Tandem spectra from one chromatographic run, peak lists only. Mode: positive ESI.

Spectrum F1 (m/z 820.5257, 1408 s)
86.051 | 9
163.007 | 24
184.026 | 100
185.101 | 9
186.170 | 3
198.011 | 2
599.507 | 5
637.513 | 15
761.111 | 3
761.544 | 32

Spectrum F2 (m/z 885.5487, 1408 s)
86.044 | 15
184.104 | 53
283.169 | 21
284.929 | 13
286.898 | 13
313.236 | 20
339.231 | 33
502.417 | 34
625.643 | 100
839.530 | 19

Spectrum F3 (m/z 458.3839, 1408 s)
70.979 | 24
109.139 | 32
127.072 | 100
153.014 | 24
181.134 | 38
199.059 | 30
203.002 | 31
308.317 | 56
346.015 | 11
402.266 | 23

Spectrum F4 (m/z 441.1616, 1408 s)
97.113 | 9
99.066 | 100
109.106 | 11
111.008 | 8
121.024 | 8
158.998 | 20
265.288 | 15
352.018 | 26
356.676 | 7
381.282 | 18

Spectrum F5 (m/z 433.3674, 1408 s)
56.920 | 58
70.968 | 65
83.050 | 44
85.047 | 78
97.049 | 45
119.140 | 93
120.083 | 77
149.006 | 59
151.067 | 39
167.095 | 100

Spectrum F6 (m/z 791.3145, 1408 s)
146.976 | 21
184.044 | 41
490.025 | 27
491.113 | 22
534.059 | 9
586.506 | 10
607.499 | 17
608.599 | 100
732.500 | 43
773.380 | 19

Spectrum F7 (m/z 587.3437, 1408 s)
109.131 | 13
135.092 | 9
154.925 | 67
254.284 | 11
272.231 | 16
346.325 | 100
425.277 | 15
427.213 | 19
428.191 | 70
428.677 | 10

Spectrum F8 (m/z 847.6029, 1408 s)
184.107 | 100
185.053 | 14
264.254 | 33
265.294 | 11
282.993 | 11
568.524 | 19
570.609 | 35
662.403 | 17
786.491 | 11
845.611 | 20

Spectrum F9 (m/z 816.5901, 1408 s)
86.034 | 7
125.031 | 3
146.934 | 5
184.090 | 100
185.047 | 11
612.599 | 3
633.533 | 3
634.581 | 16
758.505 | 8

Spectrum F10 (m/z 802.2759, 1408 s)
86.108 | 10
125.002 | 4
147.003 | 12
184.029 | 100
241.241 | 4
598.406 | 5
619.522 | 10
620.549 | 59
744.617 | 24
745.286 | 11

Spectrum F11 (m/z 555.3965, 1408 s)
97.042 | 3
387.190 | 11
443.255 | 100
443.910 | 4
499.387 | 99

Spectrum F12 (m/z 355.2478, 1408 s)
57.001 | 18
70.964 | 7
73.040 | 63
85.061 | 6
91.020 | 56
249.206 | 10
267.169 | 13
269.113 | 17
277.030 | 6
284.965 | 100

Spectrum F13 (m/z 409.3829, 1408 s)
56.998 | 34
71.011 | 32
83.076 | 37
95.096 | 36
101.079 | 79
109.071 | 37
111.025 | 100
129.096 | 40
228.925 | 84
270.950 | 83

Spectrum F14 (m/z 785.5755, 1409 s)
124.978 | 2
184.029 | 100
185.075 | 36
186.046 | 25
187.067 | 3

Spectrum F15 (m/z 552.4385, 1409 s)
220.984 | 79
223.078 | 75
225.065 | 47
227.027 | 51
239.012 | 100
239.990 | 51
241.078 | 88
295.143 | 46
297.076 | 42
371.151 | 53

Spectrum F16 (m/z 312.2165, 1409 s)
56.960 | 100
69.078 | 49
83.086 | 36
97.089 | 36
221.038 | 43
222.128 | 88
225.019 | 44
240.002 | 81
249.147 | 78
267.225 | 48

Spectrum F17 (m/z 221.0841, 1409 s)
56.947 | 6
73.016 | 16
74.996 | 9
90.984 | 18
93.086 | 9
107.108 | 4
149.046 | 100
177.018 | 8
181.063 | 5
209.233 | 5

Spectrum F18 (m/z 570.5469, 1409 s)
71.045 | 4
81.000 | 5
95.127 | 6
120.991 | 3
123.099 | 14
184.059 | 6
252.236 | 5
311.308 | 9
368.450 | 77
568.509 | 100

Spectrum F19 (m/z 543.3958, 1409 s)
68.991 | 4
120.995 | 5
123.129 | 3
281.237 | 3
337.393 | 6
375.377 | 4
431.298 | 72
484.279 | 8
487.356 | 100
525.583 | 3

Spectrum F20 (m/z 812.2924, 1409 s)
86.070 | 9
154.971 | 10
184.076 | 100
185.047 | 9
272.273 | 4
299.266 | 44
379.209 | 8
434.437 | 6
629.491 | 8
753.451 | 7

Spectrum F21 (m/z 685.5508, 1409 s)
95.051 | 4
184.114 | 39
225.089 | 6
355.048 | 4
359.916 | 4
429.280 | 3
544.373 | 3
570.546 | 100
571.387 | 3
685.543 | 20

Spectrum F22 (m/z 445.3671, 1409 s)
73.011 | 27
91.017 | 21
99.050 | 100
148.972 | 17
185.033 | 20
203.102 | 40
204.120 | 33
205.118 | 30
359.931 | 83
428.422 | 27

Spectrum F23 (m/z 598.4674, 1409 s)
81.065 | 16
95.040 | 22
123.061 | 17
124.166 | 59
311.265 | 100
313.278 | 17
314.356 | 19
384.320 | 22
527.322 | 21
542.384 | 17

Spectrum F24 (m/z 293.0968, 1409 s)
56.954 | 16
58.996 | 8
71.066 | 8
95.019 | 10
101.049 | 69
123.033 | 100
148.983 | 45
196.978 | 11
209.096 | 8
237.075 | 8

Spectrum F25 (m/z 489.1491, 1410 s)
105.121 | 100
122.994 | 54
377.200 | 95
400.958 | 23
410.990 | 34
411.310 | 24
418.895 | 32
433.196 | 36
433.531 | 30
471.344 | 14

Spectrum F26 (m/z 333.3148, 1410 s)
56.993 | 100
95.074 | 59
97.009 | 24
109.102 | 35
123.151 | 32
133.036 | 25
179.136 | 28
191.247 | 25
197.071 | 32
315.261 | 31

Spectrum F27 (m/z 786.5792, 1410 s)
86.069 | 6
184.087 | 100
185.050 | 18
186.030 | 17
187.060 | 4
603.600 | 2
645.509 | 3
727.445 | 4

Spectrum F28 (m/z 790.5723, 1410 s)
83.057 | 12
97.113 | 15
184.058 | 62
268.329 | 26
294.262 | 17
490.065 | 100
534.038 | 41
607.597 | 50
731.539 | 17
772.387 | 32

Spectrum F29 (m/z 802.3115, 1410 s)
86.063 | 12
146.968 | 18
184.107 | 14
489.998 | 7
534.171 | 5
597.538 | 8
619.512 | 100
700.150 | 3
743.541 | 29
744.292 | 15

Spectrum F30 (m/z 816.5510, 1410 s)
86.080 | 7
125.029 | 2
146.882 | 3
184.085 | 100
185.049 | 13
634.518 | 14
758.545 | 4

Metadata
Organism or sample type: Homo sapiens
Instrument: Orbitrap Eclipse
Method: MS/MS in quadrupole linear ion trap
Material: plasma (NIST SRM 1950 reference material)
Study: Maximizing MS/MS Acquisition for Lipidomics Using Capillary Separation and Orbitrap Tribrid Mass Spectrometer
